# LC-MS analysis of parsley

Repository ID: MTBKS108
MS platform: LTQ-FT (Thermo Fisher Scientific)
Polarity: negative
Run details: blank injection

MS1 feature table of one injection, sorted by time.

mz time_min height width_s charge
613.9055 57.22 9.2e2 44 -
697.4750 57.29 1.8e3 18 1
480.4462 57.29 8.5e2 18 -
690.6357 57.29 8.4e2 40 -
1104.9997 57.29 7.6e2 132 -
247.1374 57.41 8.3e2 19 -
581.6018 57.47 1.2e3 29 -
736.6951 57.47 8.8e2 59 -
326.1877 57.47 7.9e2 19 -
480.4539 57.47 7.8e2 40 -
1105.0241 57.47 7.0e2 18 -
1381.2303 57.66 8.7e2 37 -
480.4602 57.71 9.1e2 48 -
613.9167 57.71 9.0e2 58 -
526.2175 57.89 1.3e3 48 -
228.1609 57.96 2.0e3 30 1
650.0269 58.02 1.2e3 63 -
281.0706 58.02 7.9e2 51 -
1381.1962 58.08 8.8e2 51 -
581.5933 58.21 1.2e3 58 -
526.1975 58.27 1.1e3 41 -
480.4434 58.27 8.7e2 44 -
247.1376 58.33 7.9e2 29 -
552.5062 58.33 7.0e2 51 -
403.1976 58.63 7.2e2 66 -
1381.2293 58.70 9.3e2 38 -
526.1946 58.76 8.3e2 22 -
369.2397 58.81 1.9e3 24 1
650.0258 58.81 1.2e3 22 -
480.4560 58.81 8.7e2 58 -
613.9105 58.81 8.5e2 46 -
526.2176 58.88 1.1e3 25 -
275.1687 58.93 7.6e2 109 -
480.4401 58.99 1.0e3 17 -
581.5846 59.03 1.4e3 39 -
650.0029 59.03 1.3e3 17 -
526.1954 59.03 1.2e3 14 -
613.8931 59.03 9.7e2 31 -
690.6263 59.03 8.4e2 13 -
326.1878 59.10 1.1e3 102 1
526.2097 59.16 1.2e3 72 -
650.0205 59.22 1.0e3 22 -
480.4485 59.41 8.8e2 126 -
581.6144 59.45 9.9e2 19 -
650.0391 59.45 9.8e2 26 -
736.6781 59.49 9.7e2 119 -
1104.9896 59.49 7.4e2 64 -
526.2010 59.53 1.1e3 58 -
1381.2258 59.53 9.8e2 40 -
480.4436 59.53 8.8e2 23 -
552.5085 59.59 8.0e2 26 -
581.5896 59.90 1.4e3 51 -
650.0098 59.90 1.3e3 58 -
330.9801 59.90 1.1e3 266 -
275.1688 59.90 8.6e2 54 -
690.6322 59.90 8.6e2 40 -
230.9865 59.90 7.3e2 27 -
581.5821 60.07 9.6e2 17 -
480.4597 60.13 9.1e2 28 -
690.6548 60.13 8.2e2 29 -
736.6947 60.13 7.3e2 45 -
526.2296 60.19 9.7e2 26 -
581.6241 60.31 1.2e3 18 -
650.0519 60.31 1.1e3 18 -
526.2362 60.31 1.0e3 15 -
613.9381 60.31 9.3e2 26 -
581.6146 60.37 1.2e3 41 -
526.2222 60.37 1.1e3 29 -
480.4657 60.37 8.3e2 18 -
649.9998 60.43 8.0e2 33 -
581.6066 60.49 1.1e3 19 -
650.0301 60.49 1.1e3 15 -
613.9185 60.49 7.9e2 15 -
326.1879 60.62 1.1e3 80 -
417.2132 60.68 1.6e3 26 -
866.5857 60.68 1.3e3 19 1
581.5889 60.68 1.2e3 52 -
736.6680 60.68 7.5e2 63 -
690.6288 60.68 7.4e2 22 -
526.2071 60.74 1.2e3 48 -
526.2132 60.86 1.1e3 48 -
1381.2586 60.86 9.2e2 55 -
1105.0191 60.86 7.6e2 22 -
230.9864 60.93 1.3e3 63 -
215.1290 60.99 7.2e2 30 -
326.1877 61.11 1.0e3 19 -
1381.2208 61.11 9.2e2 44 -
613.8975 61.17 8.8e2 70 -
480.4412 61.17 8.6e2 37 -
736.6815 61.24 9.5e2 45 -
520.2162 61.24 8.3e2 171 1
581.5975 61.30 1.4e3 30 -
526.2049 61.30 1.3e3 48 -
650.0226 61.30 1.2e3 34 -
613.9085 61.30 9.6e2 41 -
480.4531 61.30 9.2e2 22 -
326.1879 61.30 8.9e2 91 -
1381.2478 61.30 8.7e2 15 -
417.2133 61.54 1.8e3 26 1
526.2292 61.61 1.3e3 41 -
